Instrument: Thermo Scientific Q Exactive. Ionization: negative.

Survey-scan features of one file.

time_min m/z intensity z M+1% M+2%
13.53 196.994 4.0e5 - - -
13.53 160.025 1.3e5 - - -
13.53 74.004 1.1e5 - - -
13.53 282.057 8.3e4 - - -
13.53 116.035 6.8e4 - - -
13.53 256.085 5.7e4 - - -
13.53 122.024 5.7e4 - - -
13.53 332.111 4.3e4 - - -
13.53 159.023 4.1e4 - - -
13.53 197.994 4.0e4 - - -
13.55 154.947 3.9e5 - - -
13.55 195.088 2.4e5 - - -
13.55 232.014 7.0e4 - - -
13.55 199.055 5.7e4 - - -
13.55 174.954 5.6e4 - - -
13.57 156.027 6.2e4 - - -
13.57 127.051 4.8e4 - - -
13.57 216.036 4.3e4 - - -
13.60 334.177 1.5e5 - - -
13.62 117.938 4.3e4 - - -
13.64 111.020 2.8e5 - - -
13.64 272.108 2.7e5 - - -
13.64 173.986 1.3e5 - - -
13.64 103.040 1.2e5 - - -
13.64 102.056 1.2e5 - - -
13.67 242.097 1.4e5 - - -
13.67 128.035 1.3e5 - - -
13.67 118.010 1.2e5 - - -
13.67 155.975 8.8e4 - - -
13.69 245.075 3.5e5 - - -
13.69 217.976 1.7e5 - - -
13.69 100.933 1.2e5 - - -
13.72 237.953 4.1e5 - - -
13.72 320.047 2.7e5 - - -
13.72 290.119 1.9e5 - - -
13.72 462.114 1.1e5 - - -
13.72 238.950 6.1e4 - - -
13.72 144.027 5.8e4 - - -
13.72 105.032 4.0e4 - - -
13.74 262.024 1.5e5 - - -
13.74 234.958 1.4e5 - - -
13.74 355.978 9.0e4 - - -
13.74 279.000 7.5e4 - - -
13.74 141.960 6.7e4 - - -
13.74 261.040 5.7e4 - - -
13.74 321.061 5.3e4 - - -
13.74 389.126 4.6e4 - - -
13.74 114.975 4.4e4 - - -
13.74 197.567 4.0e4 - - -
13.76 189.013 2.3e5 - - -
13.76 159.970 1.6e5 - - -
13.76 203.960 1.2e5 - - -
13.76 316.116 7.3e4 - - -
13.76 458.191 6.2e4 - - -
13.76 113.926 6.1e4 - - -
13.79 231.059 3.1e5 - - -
13.79 104.069 1.7e5 - - -
13.79 104.002 1.4e5 - - -
13.79 194.993 1.3e5 - - -
13.79 116.889 1.3e5 - - -
13.79 85.999 1.2e5 - - -
13.79 141.071 7.7e4 - - -
13.79 134.945 6.3e4 - - -
13.79 208.020 6.1e4 - - -
13.79 246.047 5.8e4 - - -
13.79 217.106 5.3e4 - - -
13.79 134.845 5.2e4 - - -
13.79 247.024 5.1e4 - - -
13.79 196.072 5.0e4 - - -
13.79 216.902 4.8e4 - - -
13.79 75.029 3.9e4 - - -
13.81 186.038 3.2e5 - - -
13.81 104.001 1.7e5 - - -
13.81 194.820 1.6e5 - - -
13.81 202.003 1.4e5 - - -
13.81 96.969 9.5e4 - - -
13.81 159.992 8.5e4 - - -
13.81 140.964 7.6e4 - - -
13.81 307.046 5.1e4 - - -
13.81 186.026 5.0e4 - - -
13.81 214.048 4.4e4 - - -
13.81 268.041 4.2e4 - - -
13.81 161.994 4.1e4 - - -
13.83 416.144 4.0e5 - - -
13.83 132.923 1.4e5 - - -
13.83 290.893 7.9e4 - - -
13.83 415.141 6.9e4 - - -
13.83 100.004 6.2e4 - - -
13.83 344.027 6.2e4 - - -
13.83 471.084 6.0e4 - - -
13.83 284.006 5.8e4 - - -
13.86 196.902 4.2e5 - - -
13.86 350.860 1.4e5 - - -
13.86 270.888 1.3e5 - - -
13.86 193.910 1.1e5 - - -
13.86 100.926 9.6e4 - - -
13.86 156.998 8.4e4 - - -
13.88 218.942 3.8e5 - - -
13.88 118.927 3.6e5 - - -
13.88 196.904 2.6e5 - - -
13.88 274.879 1.9e5 - - -
13.88 92.975 1.9e5 - - -
13.88 176.895 1.5e5 - - -
13.88 177.903 8.4e4 - - -
13.88 316.890 8.4e4 - - -
13.88 299.970 6.6e4 - - -
13.88 337.917 6.1e4 - - -
13.88 276.931 6.0e4 - - -
13.88 200.945 5.9e4 - - -
13.88 112.937 5.8e4 - - -
13.88 219.942 5.4e4 - - -
13.88 158.009 4.3e4 - - -
13.90 132.900 3.2e5 - - -
13.90 88.988 3.0e5 - - -
13.90 137.891 2.6e5 - - -
13.90 336.858 2.0e5 - - -
13.90 131.071 7.6e4 - - -
13.90 248.973 7.5e4 - - -
13.90 114.019 7.3e4 - - -
13.90 171.910 6.9e4 - - -
13.90 175.995 5.5e4 - - -
13.90 492.878 4.5e4 - - -
13.90 386.003 4.5e4 - - -
13.90 238.971 4.4e4 - - -
13.90 75.029 4.3e4 - - -
13.93 143.915 3.8e5 - - -
13.93 330.841 3.6e5 - - -
13.93 254.949 3.0e5 - - -
13.93 79.957 2.8e5 - - -
13.93 314.877 2.4e5 - - -
13.93 198.881 2.4e5 - - -
13.93 276.842 2.2e5 - - -
13.93 198.883 1.7e5 - - -
13.93 176.916 1.7e5 - - -
13.93 274.862 1.5e5 - - -
13.93 236.883 1.4e5 - - -
13.93 178.950 1.3e5 - - -
13.93 98.987 6.2e4 - - -
13.93 332.837 5.5e4 - - -
13.93 251.867 4.9e4 - - -
13.93 171.020 4.8e4 - - -
13.95 257.845 4.0e5 - - -
13.95 254.894 2.6e5 - - -
13.95 292.895 2.2e5 - - -
13.95 175.937 2.1e5 - - -
13.95 118.942 1.8e5 - - -
13.95 180.882 1.5e5 - - -
13.95 98.025 1.4e5 - - -
13.95 176.933 1.3e5 - - -
13.95 450.790 1.1e5 - - -
13.95 218.905 1.0e5 - - -
13.95 134.844 9.1e4 - - -
13.95 314.864 9.1e4 - - -
13.95 177.888 7.9e4 - - -
13.95 138.890 7.3e4 - - -
13.95 232.874 6.7e4 - - -
13.95 412.844 5.7e4 - - -
13.95 181.878 5.1e4 - - -
13.95 176.941 4.9e4 - - -
13.95 178.844 4.7e4 - - -
13.95 409.000 4.4e4 - - -
13.95 276.918 4.4e4 - - -
13.97 320.827 2.5e5 - - -
13.97 178.963 2.1e5 - - -
13.97 318.826 1.8e5 - - -
13.97 317.828 1.5e5 - - -
13.97 205.867 1.5e5 - - -
13.97 238.891 9.2e4 - - -
13.97 227.830 6.7e4 - - -
13.97 130.060 5.1e4 - - -
13.97 350.172 4.4e4 - - -
14.00 116.888 1.8e5 - - -
14.00 274.879 1.6e5 - - -
14.00 312.855 1.4e5 - - -
14.00 310.855 9.4e4 - - -
14.00 306.857 7.2e4 - - -
14.00 352.832 6.8e4 - - -
14.00 159.893 6.1e4 - - -
14.00 144.915 5.0e4 - - -
14.00 129.019 4.0e4 - - -
14.02 161.913 4.2e5 - - -
14.02 240.870 3.4e5 - - -
14.02 237.952 3.3e5 - - -
14.02 314.930 2.9e5 - - -
14.02 232.883 2.7e5 - - -
14.02 237.871 2.5e5 - - -
14.02 238.870 2.4e5 - - -
14.02 234.872 2.1e5 - - -
14.02 278.000 2.1e5 - - -
14.02 133.014 1.8e5 - - -
14.02 242.872 1.3e5 - - -
14.02 116.921 1.3e5 - - -
14.02 116.969 1.2e5 - - -
14.02 234.958 1.1e5 - - -
14.02 166.014 9.9e4 - - -
14.02 100.933 9.8e4 - - -
14.02 285.001 9.5e4 - - -
14.05 162.893 1.9e5 - - -
14.05 196.994 1.4e5 - - -
14.05 160.892 1.4e5 - - -
14.05 159.893 1.4e5 - - -
14.05 156.895 1.2e5 - - -
14.05 158.893 7.8e4 - - -
14.05 134.916 7.2e4 - - -
14.05 204.904 4.7e4 - - -
14.07 290.119 2.3e5 - - -
14.07 304.134 1.7e5 - - -
14.07 194.937 1.3e5 - - -
14.07 278.981 1.2e5 - - -
14.07 158.993 6.7e4 - - -
14.07 232.893 5.2e4 - - -
14.07 159.023 4.5e4 - - -
14.07 198.905 4.3e4 - - -
14.09 298.114 3.6e5 - - -
14.09 204.986 2.1e5 - - -
14.09 261.049 1.6e5 - - -
14.09 247.033 1.5e5 - - -
14.09 219.002 1.4e5 - - -
14.09 242.051 8.9e4 - - -
14.09 161.894 8.6e4 - - -
14.09 164.895 8.0e4 - - -
14.09 104.069 7.6e4 - - -
14.09 215.032 5.8e4 - - -
14.09 125.024 4.6e4 - - -
14.09 275.065 4.3e4 - - -
14.12 161.045 2.7e5 - - -
14.12 286.177 2.0e5 1 14 -
14.12 118.927 1.2e5 - - -
14.12 337.054 5.9e4 - - -
14.14 330.870 7.1e4 - - -
14.14 277.033 5.9e4 - - -
14.14 239.968 4.6e4 - - -
14.14 324.133 4.1e4 - - -
14.16 236.861 4.3e5 - - -
14.16 132.946 2.4e5 - - -
14.16 238.859 9.0e4 - - -
14.16 299.002 8.5e4 - - -
14.16 412.957 8.2e4 - - -
14.16 203.991 8.0e4 - - -
14.16 298.880 6.5e4 - - -
14.16 336.817 5.9e4 - - -
14.16 292.827 5.8e4 - - -
14.16 434.794 5.5e4 - - -
14.16 214.905 5.2e4 - - -
14.16 370.946 4.9e4 - - -
14.16 299.989 4.9e4 - - -
14.16 143.978 4.6e4 - - -
14.19 216.028 3.4e5 - - -
14.19 350.869 2.6e5 - - -
14.19 334.838 2.5e5 - - -
14.19 256.947 2.4e5 - - -
14.19 296.882 2.0e5 - - -
14.19 314.980 2.0e5 - - -
14.19 394.859 1.8e5 - - -
14.19 412.166 1.4e5 - - -
14.19 354.924 1.4e5 - - -
14.19 198.897 1.3e5 - - -
14.19 452.901 1.3e5 - - -
14.19 290.934 1.1e5 - - -
14.19 160.968 9.5e4 - - -
14.19 407.089 9.3e4 - - -
14.19 609.123 9.1e4 - - -
14.19 492.835 9.1e4 - - -
14.19 506.887 8.9e4 - - -
14.19 171.957 8.4e4 - - -
14.19 388.911 8.3e4 - - -
14.19 115.939 8.3e4 - - -
14.19 272.969 8.0e4 - - -
14.19 588.833 6.9e4 - - -
14.19 106.041 6.4e4 - - -
14.19 139.975 6.2e4 - - -
14.19 214.955 6.1e4 - - -
14.19 328.890 5.9e4 - - -
14.19 216.994 5.8e4 - - -
14.19 396.857 5.6e4 - - -
14.19 549.102 4.8e4 - - -
14.19 161.035 3.9e4 - - -
14.21 212.957 3.9e5 - - -
14.21 408.911 3.7e5 1 8 27
14.21 511.146 2.4e5 - - -
14.21 450.921 2.1e5 - - -
14.21 490.856 1.6e5 - - -
14.21 159.938 1.6e5 - - -
14.21 174.934 1.2e5 - - -
14.21 143.970 1.1e5 - - -
14.21 336.836 7.9e4 - - -
14.21 448.846 7.6e4 - - -
14.21 452.919 7.5e4 - - -
14.21 550.877 6.9e4 - - -
14.21 336.971 6.9e4 - - -
14.21 492.854 6.8e4 - - -
14.21 172.001 6.6e4 - - -
14.21 590.812 5.9e4 - - -
14.21 230.913 5.6e4 - - -
14.21 396.838 5.2e4 - - -
14.21 95.985 4.4e4 - - -
14.21 144.973 4.2e4 - - -
14.24 451.126 2.0e5 - - -
14.24 157.013 9.4e4 - - -
14.24 159.965 9.2e4 - - -
14.24 134.943 7.9e4 - - -
14.24 432.815 7.7e4 - - -
14.24 416.144 7.4e4 - - -
14.24 97.977 5.3e4 - - -
14.24 294.960 4.9e4 - - -
14.26 99.926 3.2e5 - - -
14.26 192.957 2.7e5 - - -
14.26 352.145 1.5e5 - - -
14.26 158.924 1.2e5 - - -
14.26 458.191 1.2e5 - - -
14.26 229.093 1.0e5 - - -
14.26 472.207 6.9e4 - - -
14.26 280.043 6.2e4 - - -
14.26 335.138 5.8e4 - - -
14.26 450.122 4.2e4 - - -
14.28 374.949 9.1e4 - - -
14.28 158.056 5.3e4 - - -
14.31 114.975 5.1e4 - - -
14.31 252.039 4.6e4 - - -
14.31 123.945 4.0e4 - - -
14.33 116.959 1.4e5 - - -
14.33 114.976 4.0e4 - - -
14.38 136.891 2.7e5 - - -
14.38 160.949 2.4e5 - - -
14.38 241.012 1.7e5 - - -
14.38 135.894 1.1e5 - - -
14.40 157.052 4.2e5 - - -
14.40 95.980 1.3e5 - - -
14.40 120.012 7.3e4 - - -
14.43 121.014 4.5e4 - - -
14.45 156.928 2.9e5 - - -
14.45 110.072 7.0e4 - - -
14.45 192.018 3.9e4 - - -
14.48 240.020 1.3e5 - - -
14.48 96.977 9.4e4 - - -
14.48 255.013 6.8e4 - - -
14.48 104.001 3.9e4 - - -
14.50 93.046 1.2e5 - - -
14.50 96.969 1.1e5 - - -
14.50 154.001 5.4e4 - - -
14.50 94.951 4.7e4 - - -
14.50 161.944 4.4e4 - - -
14.52 76.970 2.3e5 - - -
14.52 162.939 1.7e5 - - -
14.52 121.014 5.1e4 - - -
14.52 155.059 4.6e4 - - -
14.55 77.015 1.3e5 - - -
14.55 236.918 1.0e5 - - -
14.55 278.929 9.4e4 - - -
14.55 220.887 9.0e4 - - -
14.55 271.998 6.2e4 - - -
14.55 318.864 5.7e4 - - -
14.55 248.071 4.7e4 - - -
14.57 189.013 1.6e5 - - -
14.57 270.003 1.4e5 - - -
14.57 272.883 8.5e4 - - -
14.57 239.039 8.4e4 - - -
14.57 365.051 8.1e4 - - -
14.57 203.028 8.0e4 - - -
14.57 188.905 7.0e4 - - -
14.57 132.900 5.5e4 - - -
14.57 114.897 4.7e4 - - -
14.60 220.944 1.8e5 - - -
14.60 286.916 7.6e4 - - -
14.60 228.931 4.8e4 - - -
14.62 196.983 1.6e5 - - -
14.62 100.985 1.3e5 - - -
14.62 144.975 1.1e5 - - -
14.62 162.960 8.6e4 - - -
14.62 176.044 6.2e4 - - -
14.62 368.919 5.3e4 - - -
14.62 134.973 4.7e4 - - -
14.62 122.024 4.0e4 - - -
14.64 96.976 4.2e5 - - -
14.64 262.955 3.2e5 - - -
14.64 143.991 3.2e5 - - -
14.64 195.905 2.7e5 - - -
14.64 101.981 2.5e5 - - -
14.64 270.942 1.8e5 - - -
14.64 258.986 1.7e5 - - -
14.64 159.939 1.6e5 - - -
14.64 302.947 1.1e5 - - -
14.64 173.957 1.0e5 - - -
14.64 135.971 1.0e5 - - -
14.64 116.888 9.8e4 - - -
14.64 256.995 9.3e4 - - -
14.64 156.944 9.1e4 - - -
14.64 310.934 8.6e4 - - -
14.64 384.950 8.3e4 - - -
14.64 188.939 4.8e4 - - -
14.64 84.028 4.6e4 - - -
14.64 392.938 4.5e4 - - -
14.64 474.940 4.3e4 - - -
14.67 224.165 4.2e5 - - -
14.67 278.986 3.9e5 - - -
14.67 232.979 2.4e5 - - -
14.67 344.958 2.2e5 - - -
14.67 426.960 2.0e5 - - -
14.67 156.001 2.0e5 - - -
14.67 283.028 1.3e5 - - -
